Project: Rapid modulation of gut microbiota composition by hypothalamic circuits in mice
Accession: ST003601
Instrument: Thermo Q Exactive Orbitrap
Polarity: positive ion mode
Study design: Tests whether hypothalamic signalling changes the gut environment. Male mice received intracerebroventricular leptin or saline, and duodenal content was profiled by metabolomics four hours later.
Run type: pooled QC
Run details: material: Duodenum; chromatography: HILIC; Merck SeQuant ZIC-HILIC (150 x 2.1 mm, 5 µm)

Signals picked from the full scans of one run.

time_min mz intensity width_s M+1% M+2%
15.84 388.2547 2.1e5 16 23 -
15.84 464.2533 1.3e5 13 - -
15.84 152.0359 1.2e5 55 - -
15.84 342.1768 1.1e5 10 - -
15.84 414.2705 7.5e4 19 - -
15.84 783.4356 6.6e4 13 - -
15.84 371.2395 4.7e4 29 - -
15.84 123.0402 3.4e4 58 - -
15.90 347.2286 2.4e5 16 - -
16.00 170.0923 1.1e6 19 8 -
16.00 271.1524 3.3e5 16 33 -
16.00 418.2655 2.0e5 16 - -
16.00 541.2977 1.8e5 16 24 -
16.00 280.6733 1.0e5 13 - -
16.00 192.0741 5.7e4 13 - -
16.00 435.2348 5.5e4 16 - -
16.00 377.1962 3.9e4 13 - -
16.00 154.0974 3.1e4 389 - -
16.00 352.2952 3.0e4 87 - -
16.06 84.0574 3.9e5 13 - -
16.06 345.2238 1.0e5 16 - -
16.06 331.2084 6.9e4 16 - -
16.06 330.1226 4.9e4 13 - -
16.06 443.2246 4.8e4 16 - -
16.06 312.1660 4.5e4 45 - -
16.06 95.0636 4.1e4 64 - -
16.06 170.0410 2.9e4 35 - -
16.11 375.2344 1.5e5 16 - -
16.11 324.1661 1.1e5 16 - -
16.11 356.3517 4.7e4 116 - -
16.11 94.0451 4.0e4 64 - -
16.16 141.1134 7.5e5 22 - -
16.16 123.0552 7.1e5 32 - -
16.16 157.0738 5.9e5 16 6 -
16.16 311.1457 3.8e5 10 - -
16.16 62.0603 3.3e5 106 - -
16.16 61.0399 2.4e5 19 - -
16.16 333.1274 2.1e5 13 - -
16.16 256.0012 1.8e5 19 - -
16.16 294.2171 1.6e5 13 - -
16.16 93.0447 1.5e5 22 - -
16.16 320.1570 1.4e5 13 - -
16.16 164.0909 1.3e5 19 - -
16.16 269.1353 1.2e5 13 - -
16.16 224.0514 1.2e5 16 - -
16.16 339.1423 1.1e5 16 - -
16.16 365.0651 1.0e5 13 - -
16.16 333.1153 8.4e4 13 - -
16.16 139.0501 6.0e4 26 - -
16.16 272.9912 5.0e4 16 - -
16.16 355.1095 4.3e4 13 - -
16.16 167.0924 4.3e4 19 - -
16.16 138.0661 4.2e4 22 - -
16.16 241.0414 3.6e4 19 - -
16.16 246.0332 3.5e4 16 - -
16.16 134.0711 3.5e4 51 - -
16.16 497.2820 3.2e4 19 - -
16.16 115.0725 3.2e4 29 - -
16.22 118.0791 9.5e5 16 - -
16.22 164.0846 5.0e5 16 - -
16.22 187.0698 4.1e5 19 - -
16.22 200.0405 3.4e5 19 - -
16.22 306.1590 3.2e5 16 - -
16.22 60.0810 2.0e5 45 - -
16.22 317.2178 1.8e5 13 - -
16.22 409.2438 1.4e5 16 - -
16.22 342.1388 1.1e5 13 - -
16.22 110.0600 9.0e4 38 - -
16.22 194.0325 8.5e4 16 - -
16.22 82.0526 8.1e4 80 - -
16.22 387.0469 6.8e4 16 - -
16.22 277.9831 5.7e4 19 - -
16.22 599.8551 4.2e4 16 - -
16.22 95.0572 3.9e4 177 - -
16.27 274.2121 1.4e5 16 - -
16.27 156.0715 1.3e5 19 - -
16.27 209.0517 1.1e5 26 - -
16.27 216.0143 7.5e4 19 - -
16.27 208.1807 7.4e4 13 - -
16.27 349.1899 6.9e4 16 - -
16.27 108.0573 4.7e4 16 - -
16.27 388.2296 3.9e4 13 - -
16.27 265.0124 3.7e4 16 - -
16.27 343.2336 3.6e4 29 - -
16.27 249.1448 3.0e4 29 - -
16.32 124.0869 2.3e5 26 - -
16.32 439.2291 3.0e4 26 - -
16.32 471.2918 3.0e4 22 - -
16.32 80.0325 2.8e4 226 - -
16.38 253.1292 8.8e4 29 - -
16.43 161.1283 1.7e5 16 - -
16.43 883.4735 4.3e4 16 - -
16.48 175.1437 7.9e5 13 - -
16.48 347.2284 2.1e5 16 16 -
16.48 295.0774 3.2e4 19 - -
16.54 197.1008 1.2e6 19 7 -
16.54 349.2301 1.1e6 13 12 -
16.54 176.1164 8.3e5 13 6 -
16.54 79.9897 8.1e5 38 - -
16.54 137.0457 6.5e5 16 - -
16.54 489.1143 5.0e5 19 18 -
16.54 83.0579 4.3e5 45 - -
16.54 67.0418 4.0e5 553 - -
16.54 371.2120 2.7e5 13 - -
16.54 66.0340 2.6e5 199 - -
16.54 130.0974 2.5e5 16 - -
16.54 158.0924 1.9e5 13 - -
16.54 60.0810 1.9e5 19 - -
16.54 219.0827 1.6e5 19 - -
16.54 275.0434 1.4e5 13 - -
16.54 358.1845 1.3e5 13 - -
16.54 303.2023 9.8e4 16 - -
16.54 288.1774 9.7e4 13 - -
16.54 213.0747 9.4e4 16 - -
16.54 184.1239 9.3e4 13 - -
16.54 260.0963 8.8e4 16 - -
16.54 184.1442 8.6e4 13 - -
16.54 191.1156 7.2e4 13 - -
16.54 207.1089 6.6e4 13 - -
16.54 147.1684 5.3e4 19 - -
16.59 375.2344 2.1e5 16 13 -
16.59 361.1978 1.1e5 16 - -
16.59 278.1529 8.9e4 22 - -
16.59 152.0220 5.2e4 126 - -
16.59 492.2411 3.8e4 77 - -
16.59 251.1850 2.8e4 180 - -
16.64 282.0780 7.8e4 22 - -
16.64 511.0962 6.6e4 22 - -
16.64 191.1389 6.0e4 10 - -
16.70 257.1241 9.8e5 13 - -
16.70 76.0393 9.8e5 29 - -
16.70 274.1870 9.4e5 22 10 -
16.70 170.0923 8.5e5 13 8 -
16.70 137.0457 7.2e5 26 - -
16.70 123.0552 6.9e5 16 - -
16.70 141.1134 6.6e5 29 - -
16.70 246.1809 5.3e5 13 - -
16.70 338.1818 2.6e5 13 - -
16.70 241.1292 1.4e5 13 - -
16.70 260.1714 1.3e5 13 - -
16.70 142.9480 7.8e4 13 - -
16.70 181.1334 7.1e4 16 - -
16.70 114.0551 4.0e4 83 - -
16.70 183.9651 3.2e4 13 - -
16.70 165.0770 3.0e4 254 - -
16.75 144.9821 1.3e6 26 - -
16.75 83.0629 4.4e5 38 - -
16.75 317.2179 2.1e5 16 - -
16.75 206.0552 1.9e5 61 - -
16.75 114.0628 1.5e5 48 - -
16.75 110.0600 9.3e4 96 - -
16.75 290.1818 7.1e4 13 - -
16.75 279.1058 7.0e4 13 - -
16.75 158.1539 4.8e4 544 - -
16.75 374.2394 4.4e4 16 - -
16.75 199.1314 4.0e4 19 - -
16.75 575.2236 3.7e4 16 - -
16.75 228.1282 3.5e4 58 - -
16.80 61.0399 2.5e5 51 - -
16.80 249.0955 9.9e4 13 - -
16.80 298.1506 7.0e4 13 - -
16.80 338.2069 6.7e4 13 - -
16.80 285.6655 6.0e4 16 - -
16.80 333.1918 5.6e4 16 - -
16.80 186.1237 5.0e4 13 - -
16.80 592.3055 4.7e4 16 - -
16.86 570.3241 4.0e5 19 28 8
16.86 347.2284 1.8e5 19 - -
16.86 294.2172 1.1e5 13 - -
16.86 285.1190 5.4e4 19 - -
16.91 214.6468 5.1e5 16 20 -
16.91 137.1032 1.4e5 10 - -
16.91 333.2128 1.1e5 16 - -
16.91 414.2457 7.3e4 13 - -
16.91 258.9903 4.2e4 16 - -
16.91 85.0760 3.0e4 100 - -
16.96 272.1713 4.4e5 13 - -
16.96 169.0945 4.0e5 13 - -
16.96 136.0481 3.7e5 135 - -
16.96 191.0766 2.8e5 19 - -
16.96 293.2180 2.7e5 13 - -
16.96 343.2083 2.4e5 16 21 -
16.96 129.1022 2.2e5 19 - -
16.96 60.0810 2.2e5 32 7 -
16.96 187.1804 2.0e5 13 - -
16.96 242.6417 2.0e5 16 - -
16.96 247.0373 2.0e5 13 - -
16.96 148.1098 1.8e5 13 - -
16.96 347.1371 1.7e5 13 - -
16.96 216.2069 1.4e5 13 - -
16.96 312.1774 1.4e5 29 - -
16.96 315.2003 1.3e5 13 - -
16.96 160.0967 1.3e5 90 - -
16.96 154.1235 1.0e5 13 - -
16.96 373.2187 8.8e4 22 - -
16.96 237.0084 7.7e4 16 - -
16.96 438.2340 7.3e4 13 - -
16.96 330.1782 6.9e4 13 - -
16.96 269.0190 6.6e4 16 - -
16.96 342.1767 6.6e4 13 - -
16.96 264.0273 6.2e4 16 - -
16.96 386.2393 5.7e4 13 - -
16.96 276.0539 4.7e4 19 - -
16.96 96.0573 4.2e4 74 - -
16.96 267.0618 3.6e4 16 - -
16.96 207.0506 3.3e4 13 - -
16.96 286.0093 3.3e4 16 - -
16.96 209.1032 3.2e4 19 - -
17.02 232.1653 2.0e5 13 - -
17.02 462.2667 8.3e4 13 - -
17.02 323.1690 4.6e4 13 - -
17.07 310.1758 7.7e4 13 - -
17.07 268.1628 4.4e4 13 - -
17.07 284.1349 4.0e4 13 - -
17.12 185.1283 7.6e5 16 13 -
17.12 246.1809 7.0e5 19 11 -
17.12 369.2492 2.8e5 23 20 -
17.12 506.3011 5.9e4 16 - -
17.12 361.2190 5.9e4 16 - -
17.12 108.0572 3.1e4 19 - -
17.18 205.1546 2.1e5 13 - -
17.18 123.5942 1.4e5 13 - -
17.18 475.2409 1.1e5 16 - -
17.18 241.1292 9.3e4 16 - -
17.18 133.0967 6.6e4 10 - -
17.18 114.0987 4.9e4 151 - -
17.23 257.1241 4.9e5 13 - -
17.23 329.1927 1.3e5 13 - -
17.23 279.1060 1.2e5 13 - -
17.29 114.0728 2.9e4 48 - -
17.34 137.0457 6.5e5 23 - -
17.34 260.1965 2.4e5 13 - -
17.34 115.0865 1.3e5 23 - -
17.34 244.1652 1.0e5 16 - -
17.34 345.2130 8.3e4 23 - -
17.34 177.0609 6.2e4 16 - -
17.34 475.2872 5.8e4 13 - -
17.34 246.1558 5.0e4 13 - -
17.34 187.1440 4.2e4 19 - -
17.39 88.0757 9.6e5 13 - -
17.39 79.9898 4.9e5 23 - -
17.39 338.1818 2.6e5 13 - -
17.39 317.1927 2.5e5 13 - -
17.39 61.0399 2.4e5 29 - -
17.39 83.0812 1.2e5 48 - -
17.39 108.0575 4.2e4 42 - -
17.39 333.2129 3.8e4 13 - -
17.39 81.0649 3.7e4 26 - -
17.39 233.0217 3.1e4 13 - -
17.45 96.0573 4.2e4 42 - -
17.45 359.2034 3.6e4 16 - -
17.50 107.9668 6.1e5 36 - -
17.50 428.7840 5.4e4 13 - -
17.55 310.1758 1.2e5 16 - -
17.55 114.0342 4.9e4 32 - -
17.55 278.1279 4.9e4 29 - -
17.55 81.0251 4.4e4 87 - -
17.55 298.1507 2.9e4 13 - -
17.61 284.1349 1.9e5 16 - -
17.61 306.1169 5.3e4 19 - -
17.66 82.0481 5.9e5 19 - -
17.66 288.2278 2.4e5 16 - -
17.66 243.1085 2.2e5 23 - -
17.66 144.6177 7.3e4 13 - -
17.66 301.1866 6.6e4 16 - -
17.66 218.1496 4.5e4 13 - -
17.72 270.1194 2.4e5 19 - -
17.72 260.1713 7.7e4 13 - -
17.72 235.0800 7.4e4 16 - -
17.72 292.1013 7.2e4 16 - -
17.72 213.6391 6.4e4 13 - -
17.72 347.2031 5.5e4 16 - -
17.72 153.1134 4.4e4 13 - -
17.72 402.2344 3.7e4 13 - -
17.72 250.1218 3.1e4 19 - -
17.77 213.0981 7.4e5 16 7 -
17.82 141.1134 6.9e5 87 - -
17.82 84.0574 4.0e5 19 - -
17.82 289.1866 2.0e5 16 - -
17.82 265.0904 6.6e4 23 - -
17.82 333.1875 5.5e4 10 - -
17.82 291.0324 4.2e4 90 - -
17.82 138.1025 3.2e4 26 - -
17.88 331.1971 6.5e4 23 - -
17.98 246.1558 9.2e5 16 9 -
17.98 79.9898 6.0e5 32 - -
17.98 513.3090 1.1e5 13 36 -
17.98 167.1178 7.1e4 16 - -
17.98 82.0526 4.9e4 19 - -
17.98 173.1647 4.9e4 13 - -
17.98 127.0502 3.0e4 203 - -
18.04 88.0757 1.0e6 29 - -
18.04 115.0695 8.4e5 177 - -
18.04 137.0458 6.8e5 55 - -
18.04 107.9668 6.5e5 32 - -
18.04 82.0481 6.3e5 39 - -
18.04 61.0399 2.5e5 26 - -
18.04 302.2434 1.3e5 13 - -
18.04 114.0622 1.2e5 64 - -
18.04 81.0477 9.3e4 26 - -
18.04 319.1973 9.3e4 13 - -
18.09 276.1663 1.2e6 16 - -
18.09 298.1482 1.1e5 16 - -
18.09 110.0600 9.9e4 23 - -
18.09 287.2438 6.3e4 13 - -
18.09 317.1927 4.3e4 19 - -
18.09 108.0573 3.8e4 29 - -
18.15 349.2077 2.3e5 13 14 -
18.15 371.1897 6.1e4 13 - -
18.15 275.1711 5.9e4 16 - -
18.20 170.1651 3.7e5 19 - -
18.20 232.1402 2.3e5 16 - -
18.20 305.1815 1.2e5 29 - -
18.20 83.0404 1.1e5 16 - -
18.20 199.1429 7.2e4 13 - -
18.20 327.1634 4.0e4 23 - -
18.25 141.1134 6.1e5 13 - -
18.25 83.0814 6.0e4 19 - -
18.25 202.1912 4.3e4 13 - -
18.31 218.1497 1.0e6 13 9 -
18.31 60.0447 1.9e5 71 - -
18.31 240.1315 1.8e5 13 - -
18.31 347.2030 4.3e4 16 - -
18.31 96.0573 4.0e4 35 - -
18.31 332.1924 3.3e4 19 - -
18.36 74.0601 7.3e5 138 - -
18.36 79.9897 6.2e5 22 - -
18.36 84.0574 3.9e5 42 - -
18.36 61.0399 2.7e5 23 - -
18.36 62.0603 2.0e5 55 - -
18.36 83.0805 1.4e5 51 - -
18.36 289.1614 1.3e5 16 - -
18.36 110.0599 1.0e5 13 - -
18.36 526.3606 4.4e4 16 53 -
18.36 155.0814 3.9e4 135 - -
18.36 132.0031 3.5e4 93 - -
18.36 150.1277 3.3e4 154 - -
18.41 363.1982 4.3e4 19 - -
18.41 142.0862 3.0e4 293 - -
18.47 248.1602 1.1e6 13 9 -
18.47 270.1420 2.2e5 13 - -
18.47 303.1771 9.2e4 13 - -
18.47 292.1238 5.1e4 13 - -
18.52 116.0705 9.7e5 13 - -
18.52 161.1283 6.4e5 13 7 -
18.52 83.0581 2.8e5 26 - -
18.52 291.1846 1.4e5 16 - -
18.52 144.1019 1.2e5 19 - -
18.58 88.0756 1.1e6 26 - -
18.58 141.1134 5.5e5 22 - -
18.58 204.1341 2.8e5 13 - -
18.58 139.0977 2.3e5 19 - -
18.58 122.0711 5.3e4 58 - -
18.58 572.2417 4.0e4 32 - -
18.63 262.1506 8.1e5 13 9 -
18.63 246.1557 3.3e5 16 - -
18.63 284.1325 1.1e5 13 - -
18.63 82.0526 5.6e4 51 - -
18.63 108.0574 4.6e4 32 - -
18.63 284.1711 3.0e4 71 - -
18.74 261.1553 1.5e5 16 - -
18.74 283.1371 4.8e4 13 - -
18.74 95.0572 3.3e4 122 - -
18.74 314.1453 3.0e4 16 - -
18.79 139.1189 1.3e6 13 - -
18.79 104.0705 9.8e5 13 - -
18.79 124.1000 4.5e5 13 - -
18.79 86.0963 4.5e5 13 - -
18.79 94.0620 2.7e5 13 12 -
18.79 218.1496 2.6e5 13 - -
18.79 136.0617 2.3e5 87 - -
18.79 206.1517 1.9e5 22 17 -
18.79 60.0446 1.8e5 38 - -
18.79 121.0647 1.7e5 13 - -
18.79 103.0865 1.4e5 13 - -
18.79 275.1709 1.2e5 13 - -
18.79 114.0704 1.2e5 235 - -
18.79 176.1134 1.1e5 135 - -
18.79 110.0600 1.1e5 32 - -
18.79 89.0709 8.7e4 267 - -
18.79 177.1021 6.4e4 19 - -
18.79 162.0760 6.4e4 35 - -
18.79 138.1156 6.3e4 16 - -
18.79 158.1175 3.9e4 257 - -
18.79 114.0551 3.9e4 177 - -
18.79 164.0917 3.8e4 29 - -
18.79 144.0807 3.8e4 35 - -
18.79 77.0912 3.5e4 87 - -
18.79 131.1178 3.3e4 83 - -
18.79 161.1071 3.0e4 26 - -
18.79 335.1919 2.9e4 19 - -
18.79 112.0392 2.8e4 42 - -
18.79 153.1021 2.8e4 83 - -
18.84 83.0404 1.3e5 26 - -
18.84 175.1440 4.1e4 19 - -
18.84 114.0334 4.0e4 183 - -
18.84 74.0943 3.2e4 54 - -
18.84 160.0755 3.1e4 61 - -
18.89 291.1658 3.3e4 13 - -
18.95 234.1445 3.7e5 16 - -
